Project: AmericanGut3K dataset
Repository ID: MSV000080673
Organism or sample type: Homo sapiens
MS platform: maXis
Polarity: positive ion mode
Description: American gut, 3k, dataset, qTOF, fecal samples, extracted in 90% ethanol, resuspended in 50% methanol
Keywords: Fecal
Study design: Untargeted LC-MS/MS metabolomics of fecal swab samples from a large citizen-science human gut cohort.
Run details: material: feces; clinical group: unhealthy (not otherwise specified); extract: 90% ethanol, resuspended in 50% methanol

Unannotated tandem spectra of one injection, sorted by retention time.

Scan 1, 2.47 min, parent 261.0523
87.0268 ... 7 / 111.1134 ... 2 / 112.0220 ... 3 / 114.0368 ... 14 / 116.0308 ... 3 / 126.0400 ... 6 / 129.0260 ... 5 / 160.0414 ... 7 / 165.0623 ... 5 / 170.0456 ... 5 / 172.0537 ... 2 / 172.0734 ... 3 / 181.0547 ... 2 / 203.0537 ... 2 / 210.0636 ... 3 / 214.0049 ... 3 / 215.0463 ... 100 / 216.0525 ... 26 / 217.0533 ... 2 / 246.0411 ... 3 / 251.8731 ... 2 / 261.0521 ... 43

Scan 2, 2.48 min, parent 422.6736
84.1187 ... 7 / 99.0462 ... 6 / 114.0352 ... 11 / 115.0829 ... 7 / 144.0683 ... 8 / 156.0679 ... 5 / 160.0409 ... 100 / 161.0249 ... 5 / 161.0435 ... 6 / 189.0832 ... 6 / 218.0874 ... 6 / 221.1088 ... 5 / 273.1394 ... 8 / 274.1431 ... 7 / 294.1374 ... 5 / 294.9240 ... 11 / 305.1609 ... 5 / 337.1953 ... 6 / 348.1735 ... 8 / 375.0807 ... 7 / 389.7347 ... 6 / 415.2198 ... 7

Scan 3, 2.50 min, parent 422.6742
85.0847 ... 7 / 100.0738 ... 4 / 114.0354 ... 5 / 139.0904 ... 4 / 147.1173 ... 6 / 160.0414 ... 100 / 161.0420 ... 16 / 162.0409 ... 10 / 227.0622 ... 6 / 231.1108 ... 7 / 273.1370 ... 14 / 274.1506 ... 5 / 276.0025 ... 4 / 276.1342 ... 7 / 312.1522 ... 4 / 327.9544 ... 5 / 346.9815 ... 6 / 348.1729 ... 5 / 397.1776 ... 6 / 407.6630 ... 5 / 413.6731 ... 7 / 420.1206 ... 5

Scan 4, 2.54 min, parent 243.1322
84.0453 ... 24 / 86.0934 ... 34 / 114.0660 ... 9 / 129.0641 ... 6 / 131.9719 ... 6 / 132.1003 ... 67 / 155.9728 ... 7 / 177.0198 ... 8 / 180.9840 ... 9 / 187.9990 ... 6 / 194.0289 ... 8 / 197.1267 ... 100 / 202.8643 ... 6 / 211.9382 ... 8 / 213.9898 ... 7 / 215.0201 ... 5 / 224.1237 ... 9 / 243.1315 ... 78

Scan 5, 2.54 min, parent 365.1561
305.1549 ... 16 / 363.1621 ... 100 / 365.1559 ... 20

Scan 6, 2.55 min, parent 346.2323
89.0578 ... 33 / 133.0850 ... 55 / 134.0893 ... 5 / 177.1118 ... 15 / 221.1374 ... 7 / 239.1476 ... 3 / 283.1748 ... 5 / 327.1591 ... 4 / 327.1994 ... 100 / 328.2038 ... 33 / 329.2013 ... 3 / 344.2265 ... 7

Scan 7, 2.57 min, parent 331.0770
102.0348 ... 3 / 116.0668 ... 4 / 140.0148 ... 4 / 141.0168 ... 3 / 143.9928 ... 4 / 146.0600 ... 3 / 148.0417 ... 4 / 171.9875 ... 100 / 172.9895 ... 3 / 173.9804 ... 6 / 213.9961 ... 64 / 214.9999 ... 8 / 215.9923 ... 3 / 252.1067 ... 3 / 254.0260 ... 3 / 268.0379 ... 3 / 270.0588 ... 12 / 285.0690 ... 6 / 296.0394 ... 3 / 314.0461 ... 5 / 315.0608 ... 4 / 331.0794 ... 35

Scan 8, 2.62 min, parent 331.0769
109.1038 ... 5 / 116.0680 ... 6 / 129.0616 ... 3 / 140.0128 ... 7 / 148.0400 ... 5 / 151.0367 ... 4 / 151.0653 ... 3 / 161.0467 ... 3 / 165.0940 ... 4 / 171.9868 ... 100 / 172.9885 ... 10 / 173.9841 ... 5 / 182.0123 ... 3 / 207.0632 ... 3 / 213.9989 ... 77 / 215.0000 ... 4 / 215.9919 ... 6 / 234.0040 ... 3 / 270.0579 ... 7 / 296.0394 ... 6 / 298.0471 ... 3 / 331.0764 ... 48

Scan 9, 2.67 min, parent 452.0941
140.0158 ... 18 / 165.0222 ... 22 / 189.0869 ... 6 / 195.9845 ... 6 / 246.0433 ... 20 / 259.0524 ... 9 / 262.0161 ... 5 / 277.0430 ... 5 / 278.0176 ... 8 / 279.0239 ... 23 / 280.0279 ... 5 / 288.0530 ... 16 / 289.0600 ... 5 / 321.0347 ... 52 / 322.0380 ... 24 / 347.0497 ... 33 / 348.0526 ... 5 / 363.0459 ... 20 / 389.0582 ... 6 / 406.0823 ... 7 / 410.0872 ... 9 / 452.0944 ... 100

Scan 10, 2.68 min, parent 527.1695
106.0638 ... 40 / 128.0507 ... 12 / 160.0409 ... 13 / 174.0566 ... 33 / 175.0846 ... 14 / 189.0671 ... 10 / 191.0824 ... 14 / 209.0899 ... 9 / 220.1063 ... 9 / 248.1026 ... 10 / 264.0964 ... 15 / 292.0914 ... 18 / 307.1101 ... 24 / 324.1363 ... 100 / 325.1382 ... 18 / 333.0892 ... 24 / 350.1162 ... 16 / 368.1272 ... 9 / 438.1812 ... 9 / 482.1696 ... 39 / 483.1711 ... 9 / 508.1495 ... 14

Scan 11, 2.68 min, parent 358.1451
114.0280 ... 8 / 116.0698 ... 100 / 122.0574 ... 8 / 137.0679 ... 10 / 160.0401 ... 16 / 166.0296 ... 6 / 167.0792 ... 56 / 171.0443 ... 7 / 174.0514 ... 8 / 176.1158 ... 15 / 180.0958 ... 8 / 184.0823 ... 11 / 188.1103 ... 7 / 214.0858 ... 6 / 215.0863 ... 9 / 219.1184 ... 10 / 271.1454 ... 8 / 311.0934 ... 8 / 330.8703 ... 6 / 333.0889 ... 8 / 343.1104 ... 9 / 356.2283 ... 12

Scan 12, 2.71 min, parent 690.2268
106.0636 ... 25 / 192.0644 ... 7 / 200.0368 ... 8 / 201.0646 ... 23 / 217.0590 ... 17 / 220.1059 ... 12 / 259.0717 ... 13 / 260.0691 ... 8 / 264.0995 ... 15 / 271.0349 ... 8 / 333.0883 ... 65 / 334.0942 ... 10 / 355.1549 ... 15 / 399.1418 ... 12 / 419.1887 ... 16 / 508.1472 ... 17 / 509.1563 ... 8 / 513.1872 ... 34 / 514.1844 ... 10 / 532.1917 ... 18 / 672.2117 ... 11 / 690.2290 ... 100

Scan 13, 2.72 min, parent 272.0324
92.0480 ... 16 / 108.0432 ... 21 / 116.0264 ... 5 / 156.0098 ... 100 / 157.0122 ... 6 / 158.0068 ... 5 / 272.0331 ... 5

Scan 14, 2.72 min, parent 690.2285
106.0629 ... 15 / 160.0411 ... 6 / 200.0372 ... 7 / 201.0628 ... 18 / 213.0646 ... 16 / 217.0609 ... 8 / 220.1071 ... 8 / 259.0710 ... 20 / 260.0727 ... 7 / 264.0962 ... 14 / 292.0932 ... 8 / 333.0892 ... 72 / 334.0911 ... 9 / 355.1471 ... 10 / 399.1426 ... 12 / 446.1462 ... 6 / 508.1525 ... 11 / 513.1804 ... 12 / 532.1987 ... 15 / 672.2089 ... 6 / 673.2225 ... 6 / 690.2263 ... 100

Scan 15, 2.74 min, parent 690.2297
106.0640 ... 16 / 146.0590 ... 8 / 160.0396 ... 11 / 173.0669 ... 7 / 200.0367 ... 11 / 201.0644 ... 18 / 213.0650 ... 13 / 217.0593 ... 8 / 220.1077 ... 10 / 241.0602 ... 10 / 259.0692 ... 27 / 264.0983 ... 12 / 292.0894 ... 9 / 333.0892 ... 95 / 334.0930 ... 22 / 355.1454 ... 7 / 399.1424 ... 12 / 508.1474 ... 17 / 513.1807 ... 13 / 532.1941 ... 10 / 672.2149 ... 8 / 690.2300 ... 100

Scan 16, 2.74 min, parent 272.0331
92.0478 ... 14 / 108.0433 ... 19 / 116.0261 ... 7 / 156.0099 ... 100 / 157.0117 ... 6 / 158.0072 ... 5 / 272.0329 ... 6

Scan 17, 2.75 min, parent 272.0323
92.0481 ... 19 / 108.0428 ... 19 / 116.0270 ... 6 / 156.0099 ... 100 / 157.0139 ... 6 / 158.0065 ... 4 / 272.0352 ... 6

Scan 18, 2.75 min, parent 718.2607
106.0637 ... 52 / 160.0452 ... 19 / 173.0694 ... 20 / 201.0622 ... 33 / 213.0680 ... 15 / 217.0655 ... 32 / 241.0584 ... 17 / 248.1376 ... 22 / 259.0702 ... 26 / 276.1335 ... 47 / 333.0885 ... 100 / 334.0935 ... 21 / 355.1500 ... 26 / 399.1446 ... 29 / 492.1862 ... 15 / 532.1956 ... 19 / 541.2153 ... 15 / 646.2798 ... 34 / 656.2616 ... 23 / 674.2712 ... 54 / 675.2681 ... 19 / 718.2612 ... 76

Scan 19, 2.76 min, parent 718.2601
99.0897 ... 15 / 106.0639 ... 54 / 143.0826 ... 17 / 160.0419 ... 16 / 201.0645 ... 19 / 217.0643 ... 24 / 248.1389 ... 28 / 259.0695 ... 24 / 276.1328 ... 61 / 320.1230 ... 13 / 333.0897 ... 88 / 334.0891 ... 17 / 355.1497 ... 24 / 399.1422 ... 31 / 492.1919 ... 25 / 497.2200 ... 14 / 532.1876 ... 20 / 646.2740 ... 29 / 656.2534 ... 16 / 674.2700 ... 46 / 675.2736 ... 22 / 718.2628 ... 100

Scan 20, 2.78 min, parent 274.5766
75.0263 ... 52 / 87.0571 ... 43 / 108.0413 ... 32 / 115.0845 ... 42 / 122.9862 ... 54 / 140.9929 ... 59 / 142.0103 ... 29 / 147.0912 ... 100 / 152.9998 ... 41 / 158.0097 ... 55 / 170.0941 ... 31 / 176.0408 ... 35 / 180.7903 ... 33 / 182.0749 ... 68 / 196.0804 ... 29 / 204.0569 ... 38 / 208.0299 ... 50 / 209.0887 ... 34 / 209.1059 ... 30 / 239.0849 ... 65 / 245.1125 ... 37 / 248.0919 ... 38

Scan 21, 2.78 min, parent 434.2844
87.0426 ... 2 / 89.0580 ... 32 / 133.0850 ... 37 / 134.0880 ... 2 / 177.1106 ... 20 / 221.1373 ... 6 / 265.1582 ... 2 / 327.1992 ... 3 / 371.2267 ... 3 / 415.2528 ... 100 / 416.2558 ... 19 / 417.2596 ... 3 / 432.2791 ... 29

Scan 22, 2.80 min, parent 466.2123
100.0751 ... 13 / 106.0642 ... 40 / 117.0998 ... 19 / 128.0466 ... 14 / 132.0976 ... 11 / 156.0641 ... 11 / 160.0406 ... 23 / 174.0539 ... 37 / 175.0847 ... 19 / 192.0808 ... 11 / 201.1130 ... 11 / 227.0536 ... 11 / 227.0988 ... 13 / 248.1407 ... 23 / 276.1349 ... 55 / 277.1367 ... 21 / 291.1060 ... 11 / 307.1168 ... 26 / 308.1165 ... 11 / 324.1349 ... 77 / 325.1455 ... 21 / 466.2126 ... 100

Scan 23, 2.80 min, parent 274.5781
75.0266 ... 100 / 88.0607 ... 35 / 111.0428 ... 33 / 115.0859 ... 55 / 120.0105 ... 40 / 134.0607 ... 36 / 140.9956 ... 55 / 141.0342 ... 34 / 147.0902 ... 78 / 156.0130 ... 59 / 161.0577 ... 41 / 188.0652 ... 34 / 190.0128 ... 53 / 191.0881 ... 46 / 198.0569 ... 35 / 201.0725 ... 62 / 202.1318 ... 53 / 208.0484 ... 42 / 226.0291 ... 34 / 230.1234 ... 62 / 244.0567 ... 49 / 255.0771 ... 53

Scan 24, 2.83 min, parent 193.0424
109.0630 ... 3 / 124.0212 ... 7 / 142.9488 ... 5 / 149.0230 ... 3 / 149.0551 ... 2 / 151.0317 ... 20 / 152.0146 ... 9 / 155.0576 ... 4 / 156.8174 ... 4 / 166.9459 ... 5 / 191.1879 ... 2 / 193.0417 ... 100

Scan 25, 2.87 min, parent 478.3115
87.0424 ... 2 / 89.0583 ... 46 / 133.0845 ... 51 / 134.0870 ... 4 / 177.1108 ... 28 / 178.1128 ... 3 / 221.1380 ... 8 / 265.1601 ... 3 / 309.1885 ... 3 / 327.2002 ... 2 / 371.2234 ... 3 / 415.2543 ... 4 / 459.2792 ... 100 / 460.2815 ... 24 / 461.2835 ... 5 / 476.3062 ... 59 / 478.3085 ... 3

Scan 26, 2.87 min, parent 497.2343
84.0452 ... 4 / 87.0449 ... 4 / 144.0825 ... 3 / 160.0507 ... 3 / 216.1072 ... 4 / 231.0744 ... 4 / 248.1361 ... 3 / 250.9550 ... 3 / 255.0599 ... 3 / 270.1151 ... 6 / 271.1302 ... 4 / 321.9729 ... 3 / 337.1524 ... 4 / 342.1732 ... 3 / 348.0197 ... 3 / 358.1239 ... 4 / 394.6899 ... 4 / 395.0736 ... 5 / 415.9508 ... 3 / 459.7108 ... 4 / 495.2419 ... 37 / 497.2329 ... 100

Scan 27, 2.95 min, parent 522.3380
87.0429 ... 4 / 89.0584 ... 45 / 133.0848 ... 48 / 134.0882 ... 3 / 177.1103 ... 20 / 198.0558 ... 4 / 221.1358 ... 5 / 265.1646 ... 5 / 309.1896 ... 4 / 346.1194 ... 3 / 397.2412 ... 2 / 459.2763 ... 4 / 503.3052 ... 100 / 504.3088 ... 25 / 505.3104 ... 6 / 520.3322 ... 94 / 522.3373 ... 5

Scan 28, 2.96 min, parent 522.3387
87.0443 ... 4 / 89.0585 ... 45 / 90.0619 ... 3 / 131.0695 ... 2 / 133.0845 ... 43 / 134.0881 ... 2 / 177.1108 ... 16 / 198.0558 ... 3 / 221.1354 ... 7 / 265.1639 ... 4 / 309.1908 ... 3 / 346.1197 ... 5 / 347.1208 ... 2 / 415.2484 ... 2 / 459.2748 ... 3 / 503.3051 ... 100 / 504.3093 ... 26 / 505.3116 ... 4 / 520.3333 ... 91 / 522.3395 ... 6

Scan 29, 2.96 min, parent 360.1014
115.0497 ... 9 / 122.0582 ... 19 / 135.0633 ... 7 / 143.0815 ... 100 / 145.1635 ... 9 / 148.0363 ... 9 / 148.0679 ... 8 / 149.0691 ... 42 / 150.0493 ... 7 / 163.0491 ... 8 / 165.0090 ... 7 / 180.0347 ... 21 / 212.0380 ... 23 / 213.0430 ... 11 / 237.0889 ... 9 / 241.1267 ... 8 / 247.1150 ... 7 / 256.1008 ... 8 / 301.1237 ... 9 / 327.1152 ... 15 / 350.8960 ... 8 / 360.1046 ... 69

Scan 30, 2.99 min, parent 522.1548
89.0585 ... 28 / 106.0645 ... 5 / 133.0830 ... 39 / 149.0708 ... 36 / 151.0945 ... 6 / 165.0231 ... 8 / 175.0923 ... 6 / 177.1115 ... 24 / 180.0433 ... 15 / 181.0433 ... 10 / 198.0566 ... 58 / 200.0651 ... 5 / 325.1012 ... 35 / 326.1017 ... 5 / 346.1203 ... 6 / 355.0620 ... 7 / 356.0587 ... 6 / 415.2645 ... 10 / 503.3056 ... 84 / 504.3083 ... 11 / 520.3315 ... 100 / 522.1572 ... 5

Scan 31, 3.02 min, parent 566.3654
87.0427 ... 3 / 89.0583 ... 40 / 133.0844 ... 35 / 134.0875 ... 3 / 177.1102 ... 16 / 221.1360 ... 4 / 265.1644 ... 2 / 309.1915 ... 3 / 503.3076 ... 2 / 547.3325 ... 63 / 548.3353 ... 18 / 549.3445 ... 4 / 564.3594 ... 100 / 566.3640 ... 6

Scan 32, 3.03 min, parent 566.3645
87.0423 ... 3 / 89.0586 ... 22 / 133.0849 ... 24 / 177.1112 ... 12 / 221.1369 ... 5 / 547.3328 ... 64 / 548.3353 ... 17 / 549.3409 ... 3 / 564.3588 ... 100 / 566.3691 ... 6

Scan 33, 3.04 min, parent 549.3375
87.0426 ... 7 / 89.0592 ... 64 / 131.0701 ... 6 / 133.0844 ... 93 / 134.0847 ... 4 / 135.0990 ... 4 / 141.0636 ... 4 / 159.0745 ... 10 / 160.0402 ... 5 / 175.0983 ... 4 / 177.1113 ... 62 / 221.1358 ... 19 / 222.1399 ... 4 / 265.1638 ... 5 / 266.1655 ... 4 / 309.1874 ... 5 / 327.2009 ... 5 / 353.2189 ... 5 / 371.2146 ... 3 / 503.2993 ... 6 / 547.3315 ... 100 / 549.3347 ... 5

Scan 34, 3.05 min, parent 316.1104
115.0500 ... 6 / 122.0598 ... 5 / 134.0484 ... 14 / 135.0467 ... 8 / 136.0568 ... 5 / 136.0743 ... 40 / 137.0844 ... 15 / 149.0677 ... 22 / 154.0851 ... 8 / 168.0469 ... 77 / 169.0507 ... 4 / 183.0813 ... 7 / 186.0792 ... 4 / 196.8535 ... 4 / 205.0565 ... 4 / 253.1152 ... 4 / 257.2173 ... 4 / 268.1015 ... 9 / 283.1295 ... 15 / 314.0993 ... 4 / 314.2516 ... 6 / 316.1082 ... 100

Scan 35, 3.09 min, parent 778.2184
160.0411 ... 7 / 182.0256 ... 14 / 201.0673 ... 11 / 208.0421 ... 19 / 213.0644 ... 8 / 217.0668 ... 7 / 259.0691 ... 11 / 271.0733 ... 34 / 328.0949 ... 44 / 329.0973 ... 10 / 333.0875 ... 28 / 334.0898 ... 9 / 461.1493 ... 30 / 462.1526 ... 10 / 487.1314 ... 17 / 488.1386 ... 7 / 508.1553 ... 7 / 619.1804 ... 37 / 620.1825 ... 18 / 621.1848 ... 8 / 734.2184 ... 9 / 778.2162 ... 100

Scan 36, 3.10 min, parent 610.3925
89.0586 ... 30 / 133.0846 ... 35 / 134.0896 ... 2 / 175.0945 ... 4 / 177.1095 ... 11 / 178.1137 ... 2 / 221.1370 ... 2 / 265.1610 ... 2 / 397.2415 ... 3 / 591.3597 ... 45 / 592.3618 ... 12 / 593.3627 ... 3 / 608.3843 ... 100 / 610.3900 ... 8

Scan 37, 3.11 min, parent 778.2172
106.0640 ... 8 / 160.0407 ... 9 / 173.0696 ... 7 / 182.0251 ... 9 / 201.0630 ... 9 / 208.0413 ... 23 / 217.0620 ... 7 / 259.0690 ... 8 / 264.0971 ... 6 / 271.0735 ... 31 / 328.0945 ... 54 / 329.0969 ... 6 / 333.0891 ... 19 / 461.1468 ... 28 / 462.1534 ... 7 / 487.1317 ... 17 / 508.1410 ... 10 / 575.1927 ... 7 / 619.1810 ... 37 / 620.1865 ... 12 / 734.2248 ... 10 / 778.2183 ... 100

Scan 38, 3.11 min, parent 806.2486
99.0898 ... 31 / 106.0631 ... 58 / 160.0411 ... 34 / 173.0686 ... 35 / 182.0244 ... 35 / 201.0660 ... 43 / 208.0409 ... 48 / 217.0654 ... 44 / 259.0683 ... 39 / 271.0750 ... 100 / 276.1304 ... 51 / 328.0971 ... 62 / 329.0985 ... 37 / 333.0934 ... 50 / 461.1451 ... 55 / 487.1286 ... 98 / 603.2238 ... 61 / 620.1775 ... 37 / 734.2609 ... 73 / 762.2530 ... 89 / 763.2662 ... 58 / 806.2534 ... 96

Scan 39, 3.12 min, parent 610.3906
89.0589 ... 27 / 133.0842 ... 28 / 134.0873 ... 5 / 177.1116 ... 14 / 221.1384 ... 4 / 547.3285 ... 3 / 591.3566 ... 44 / 592.3641 ... 11 / 593.3662 ... 3 / 608.3846 ... 100 / 610.3860 ... 5

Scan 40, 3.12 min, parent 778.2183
106.0639 ... 9 / 160.0403 ... 12 / 182.0254 ... 19 / 201.0647 ... 11 / 208.0403 ... 27 / 217.0649 ... 8 / 225.0678 ... 8 / 259.0695 ... 12 / 271.0742 ... 40 / 305.1246 ... 8 / 328.0960 ... 55 / 329.1014 ... 8 / 333.0869 ... 27 / 461.1513 ... 25 / 462.1567 ... 10 / 487.1313 ... 20 / 508.1479 ... 12 / 619.1781 ... 23 / 620.1882 ... 18 / 621.1874 ... 7 / 734.2245 ... 8 / 778.2173 ... 100

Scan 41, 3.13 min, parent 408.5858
87.0240 ... 8 / 95.0617 ... 6 / 115.0363 ... 7 / 140.0171 ... 13 / 142.0291 ... 6 / 148.0849 ... 8 / 160.0408 ... 100 / 161.0396 ... 10 / 203.0930 ... 6 / 221.9913 ... 11 / 264.0750 ... 6 / 276.0404 ... 6 / 290.0785 ... 9 / 293.0727 ... 6 / 304.0556 ... 5 / 307.0700 ... 9 / 308.0537 ... 5 / 316.0487 ... 8 / 320.1346 ... 6 / 321.0366 ... 6 / 329.0694 ... 11 / 365.0854 ... 7

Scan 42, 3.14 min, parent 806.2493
106.0633 ... 36 / 143.0781 ... 19 / 182.0264 ... 27 / 208.0421 ... 46 / 217.0612 ... 23 / 248.1388 ... 31 / 259.0718 ... 30 / 271.0727 ... 84 / 276.1338 ... 51 / 328.0965 ... 77 / 333.0879 ... 40 / 333.1535 ... 22 / 461.1488 ... 57 / 487.1317 ... 97 / 488.1327 ... 22 / 492.1885 ... 22 / 603.2248 ... 54 / 620.1883 ... 23 / 734.2657 ... 31 / 762.2623 ... 100 / 763.2610 ... 52 / 806.2501 ... 75

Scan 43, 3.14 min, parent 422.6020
115.0826 ... 9 / 151.0788 ... 12 / 160.0420 ... 100 / 161.0408 ... 23 / 162.0445 ... 17 / 166.0244 ... 11 / 204.0347 ... 9 / 208.0420 ... 11 / 209.0452 ... 11 / 221.9864 ... 20 / 239.9962 ... 23 / 265.1654 ... 10 / 290.0794 ... 13 / 295.0018 ... 10 / 307.0905 ... 17 / 325.0771 ... 10 / 327.0253 ... 22 / 328.0268 ... 11 / 353.0190 ... 9 / 366.0129 ... 9 / 378.0562 ... 12 / 387.1054 ... 21

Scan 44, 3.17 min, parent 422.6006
99.0907 ... 34 / 114.0336 ... 11 / 115.0834 ... 29 / 160.0424 ... 100 / 161.0462 ... 33 / 166.9427 ... 8 / 172.0103 ... 8 / 203.0829 ... 9 / 208.0407 ... 18 / 212.0700 ... 8 / 221.9879 ... 11 / 229.0308 ... 10 / 239.0115 ... 8 / 239.9939 ... 19 / 258.0136 ... 21 / 265.1570 ... 11 / 290.0661 ... 9 / 307.0939 ... 19 / 321.0854 ... 13 / 327.0240 ... 20 / 375.1480 ... 9 / 387.1198 ... 36

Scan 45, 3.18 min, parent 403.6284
99.0914 ... 22 / 106.0640 ... 18 / 114.0346 ... 10 / 115.0413 ... 10 / 115.0849 ... 34 / 140.0137 ... 38 / 143.0802 ... 20 / 146.8649 ... 12 / 149.0054 ... 22 / 159.0798 ... 10 / 160.0406 ... 100 / 161.0477 ... 19 / 182.0244 ... 14 / 200.0357 ... 10 / 208.0408 ... 44 / 225.0654 ... 10 / 259.0688 ... 13 / 271.0778 ... 34 / 282.2472 ... 11 / 328.0919 ... 22 / 380.6895 ... 10 / 402.1067 ... 11

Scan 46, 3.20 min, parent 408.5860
106.0662 ... 4 / 114.0358 ... 8 / 160.0410 ... 100 / 161.0464 ... 6 / 166.0293 ... 6 / 184.0398 ... 9 / 208.0352 ... 5 / 213.7604 ... 6 / 216.0765 ... 6 / 240.0070 ... 7 / 247.0466 ... 4 / 249.9893 ... 6 / 271.0702 ... 5 / 293.0702 ... 17 / 296.0502 ... 4 / 308.0862 ... 5 / 327.0240 ... 5 / 348.0988 ... 6 / 374.1006 ... 5 / 379.1864 ... 8 / 386.1140 ... 6 / 392.0889 ... 13

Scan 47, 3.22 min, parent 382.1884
87.0476 ... 3 / 116.0348 ... 3 / 129.0542 ... 5 / 137.0618 ... 4 / 140.9977 ... 4 / 143.0797 ... 8 / 160.0391 ... 4 / 170.1900 ... 4 / 172.0905 ... 4 / 179.0694 ... 3 / 197.0461 ... 4 / 208.0567 ... 3 / 215.1096 ... 3 / 227.1142 ... 3 / 230.1163 ... 4 / 252.1283 ... 7 / 285.1603 ... 4 / 313.9302 ... 4 / 338.0828 ... 4 / 348.6510 ... 4 / 379.6515 ... 4 / 382.1875 ... 100

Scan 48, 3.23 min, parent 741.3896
89.0570 ... 1 / 173.0403 ... 1 / 173.1246 ... 2 / 177.1265 ... 2 / 239.0121 ... 1 / 291.0588 ... 1 / 349.1774 ... 2 / 363.0740 ... 1 / 364.0524 ... 2 / 398.7018 ... 2 / 452.1353 ... 1 / 478.7755 ... 2 / 598.1169 ... 1 / 661.1804 ... 2 / 695.8058 ... 2 / 720.4080 ... 4 / 722.4075 ... 2 / 737.4384 ... 4 / 738.4085 ... 2 / 738.4533 ... 2 / 739.4583 ... 2 / 741.3884 ... 100

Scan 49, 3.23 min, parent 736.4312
87.0441 ... 8 / 89.0583 ... 31 / 129.0791 ... 8 / 133.0845 ... 17 / 159.0971 ... 6 / 173.0791 ... 6 / 261.1305 ... 17 / 265.1021 ... 7 / 357.0110 ... 9 / 405.0790 ... 7 / 449.9871 ... 10 / 495.0154 ... 8 / 514.5520 ... 7 / 525.5314 ... 7 / 559.0687 ... 7 / 608.0789 ... 8 / 636.1411 ... 7 / 701.3765 ... 7 / 719.4077 ... 28 / 720.4047 ... 9 / 725.2526 ... 10 / 736.4379 ... 100

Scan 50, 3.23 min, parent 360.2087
84.0471 ... 14 / 87.0249 ... 12 / 87.0420 ... 20 / 89.0583 ... 81 / 122.0631 ... 16 / 131.0522 ... 12 / 133.0839 ... 100 / 144.0752 ... 60 / 144.0989 ... 14 / 155.0700 ... 16 / 156.0215 ... 12 / 166.0869 ... 73 / 174.0715 ... 26 / 177.1097 ... 52 / 188.1018 ... 57 / 189.0429 ... 16 / 197.1002 ... 14 / 210.1202 ... 40 / 221.1361 ... 17 / 254.1328 ... 13 / 265.1698 ... 20 / 351.1989 ... 51

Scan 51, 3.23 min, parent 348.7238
85.0255 ... 7 / 89.0581 ... 100 / 124.0773 ... 19 / 133.0834 ... 76 / 134.0890 ... 13 / 144.0764 ... 18 / 155.0992 ... 43 / 165.8073 ... 7 / 166.0868 ... 19 / 175.0885 ... 7 / 177.1100 ... 73 / 188.1059 ... 18 / 189.1049 ... 8 / 199.0633 ... 7 / 199.1212 ... 17 / 221.1284 ... 9 / 234.0805 ... 8 / 296.1853 ... 9 / 302.9779 ... 9 / 340.2034 ... 22 / 347.1802 ... 9 / 347.2207 ... 14

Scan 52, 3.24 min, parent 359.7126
89.0581 ... 100 / 122.0609 ... 8 / 125.0592 ... 13 / 131.0733 ... 9 / 133.0849 ... 57 / 144.0757 ... 47 / 151.0943 ... 11 / 166.0885 ... 55 / 177.1129 ... 45 / 188.1029 ... 55 / 189.0403 ... 8 / 210.1150 ... 37 / 217.1025 ... 11 / 221.1329 ... 8 / 232.1305 ... 27 / 245.0800 ... 8 / 246.7517 ... 8 / 328.3582 ... 9 / 329.1881 ... 18 / 349.1893 ... 9 / 351.2007 ... 59 / 352.2032 ... 11

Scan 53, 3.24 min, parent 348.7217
89.0583 ... 100 / 90.0601 ... 9 / 102.0660 ... 14 / 108.0179 ... 8 / 129.8335 ... 8 / 133.0839 ... 46 / 144.0791 ... 40 / 155.1010 ... 20 / 177.1056 ... 36 / 185.1040 ... 8 / 188.1032 ... 14 / 194.9982 ... 8 / 195.1225 ... 10 / 199.1216 ... 13 / 221.1333 ... 17 / 232.1308 ... 19 / 241.0508 ... 7 / 243.1538 ... 7 / 265.1718 ... 12 / 346.2186 ... 15 / 347.1007 ... 7 / 347.1663 ... 26

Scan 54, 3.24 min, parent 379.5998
89.0565 ... 7 / 105.0371 ... 6 / 114.0379 ... 6 / 120.0116 ... 14 / 122.0238 ... 7 / 143.0809 ... 100 / 144.0868 ... 11 / 160.0408 ... 71 / 161.0465 ... 6 / 166.0888 ... 10 / 177.9958 ... 7 / 195.0269 ... 8 / 210.1229 ... 6 / 218.0077 ... 6 / 241.0311 ... 29 / 333.0009 ... 6 / 333.0857 ... 14 / 335.0730 ... 8 / 338.0786 ... 18 / 370.1679 ... 6 / 371.1949 ... 8 / 371.7115 ... 8

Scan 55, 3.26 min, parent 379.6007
89.0570 ... 5 / 114.0359 ... 15 / 120.0091 ... 7 / 122.0246 ... 8 / 133.0858 ... 6 / 143.0791 ... 85 / 151.9826 ... 12 / 160.0409 ... 100 / 161.0452 ... 5 / 162.0387 ... 5 / 173.0692 ... 5 / 195.0209 ... 5 / 201.0610 ... 5 / 241.0293 ... 39 / 242.0321 ... 6 / 243.0250 ... 5 / 259.0676 ... 8 / 320.0687 ... 8 / 333.0871 ... 24 / 334.0911 ... 5 / 336.0619 ... 8 / 338.0779 ... 8

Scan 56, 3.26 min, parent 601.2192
91.0352 ... 6 / 106.0692 ... 10 / 115.0839 ... 9 / 126.1263 ... 100 / 127.1301 ... 13 / 178.1000 ... 5 / 201.0692 ... 5 / 255.9709 ... 5 / 275.1276 ... 5 / 333.0905 ... 14 / 335.0497 ... 5 / 369.1635 ... 5 / 377.1845 ... 15 / 398.0292 ... 4 / 425.1822 ... 12 / 444.7961 ... 5 / 487.4796 ... 4 / 547.1641 ... 4 / 583.3435 ... 4 / 598.1710 ... 7 / 599.1885 ... 5 / 601.2188 ... 37

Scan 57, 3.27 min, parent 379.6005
87.0400 ... 7 / 89.0580 ... 14 / 99.0454 ... 7 / 114.0368 ... 8 / 115.0493 ... 12 / 132.0447 ... 7 / 133.0839 ... 7 / 143.0803 ... 92 / 144.0829 ... 16 / 149.0694 ... 10 / 151.9828 ... 7 / 160.0412 ... 100 / 161.0421 ... 15 / 195.0239 ... 7 / 213.0631 ... 8 / 241.0281 ... 70 / 242.0330 ... 8 / 243.0323 ... 7 / 333.0869 ... 44 / 336.0715 ... 13 / 338.0818 ... 12 / 376.0961 ... 8

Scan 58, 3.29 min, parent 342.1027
80.0557 ... 12 / 82.0624 ... 9 / 83.0588 ... 9 / 89.0503 ... 8 / 102.0535 ... 9 / 124.0812 ... 9 / 133.0874 ... 10 / 160.0446 ... 15 / 165.0621 ... 100 / 166.0645 ... 9 / 193.0248 ... 11 / 195.0370 ... 12 / 231.0248 ... 11 / 239.0945 ... 7 / 239.1513 ... 9 / 248.1018 ... 10 / 282.9742 ... 7 / 290.1826 ... 7 / 297.1277 ... 7 / 317.0235 ... 9 / 322.1247 ... 7 / 323.1193 ... 14

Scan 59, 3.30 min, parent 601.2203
98.0440 ... 3 / 103.0422 ... 4 / 106.0671 ... 5 / 126.1260 ... 100 / 177.1110 ... 5 / 281.1216 ... 5 / 312.8498 ... 3 / 333.0961 ... 8 / 335.1724 ... 5 / 377.1841 ... 18 / 379.1789 ... 6 / 425.1818 ... 13 / 427.1919 ... 5 / 428.1731 ... 3 / 459.0102 ... 4 / 477.0509 ... 4 / 487.0970 ... 3 / 553.1964 ... 7 / 592.2888 ... 4 / 598.1784 ... 5 / 598.7993 ... 3 / 601.2172 ... 86

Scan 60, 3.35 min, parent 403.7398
89.0580 ... 50 / 115.0853 ... 12 / 131.0711 ... 8 / 133.0843 ... 100 / 143.0800 ... 11 / 144.0758 ... 56 / 155.0988 ... 13 / 160.0419 ... 27 / 166.0903 ... 27 / 177.1103 ... 21 / 188.1039 ... 18 / 210.1176 ... 21 / 215.1444 ... 9 / 221.1390 ... 21 / 232.1284 ... 30 / 241.1386 ... 13 / 254.1413 ... 26 / 261.1259 ... 10 / 265.1670 ... 10 / 285.1626 ... 14 / 381.7037 ... 11 / 395.2270 ... 56

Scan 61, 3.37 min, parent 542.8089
133.0841 ... 49 / 143.0829 ... 12 / 162.0469 ... 12 / 173.0800 ... 14 / 177.1056 ... 17 / 184.1127 ... 11 / 207.0527 ... 11 / 215.0876 ... 12 / 217.1004 ... 16 / 243.1195 ... 13 / 249.0832 ... 13 / 261.1301 ... 18 / 349.1816 ... 29 / 385.1107 ... 12 / 393.2169 ... 19 / 437.2350 ... 17 / 459.2224 ... 12 / 523.3013 ... 21 / 523.8073 ... 12 / 534.2951 ... 100 / 534.7935 ... 60 / 540.1761 ... 15

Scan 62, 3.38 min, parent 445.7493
89.0576 ... 92 / 99.0428 ... 23 / 111.0454 ... 25 / 127.1123 ... 18 / 133.0827 ... 39 / 177.1076 ... 26 / 195.1188 ... 21 / 207.0532 ... 27 / 244.1259 ... 18 / 252.1256 ... 22 / 265.1665 ... 20 / 266.0764 ... 17 / 274.1401 ... 26 / 296.1559 ... 34 / 318.6664 ... 21 / 340.1793 ... 36 / 426.7478 ... 37 / 435.2575 ... 27 / 437.2366 ... 100 / 437.7381 ... 40 / 442.7455 ... 21 / 443.2961 ... 19

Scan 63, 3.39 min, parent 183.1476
82.0731 ... 3 / 85.0641 ... 3 / 141.9616 ... 7 / 156.1367 ... 100 / 157.1341 ... 2 / 159.9628 ... 5 / 183.1479 ... 51
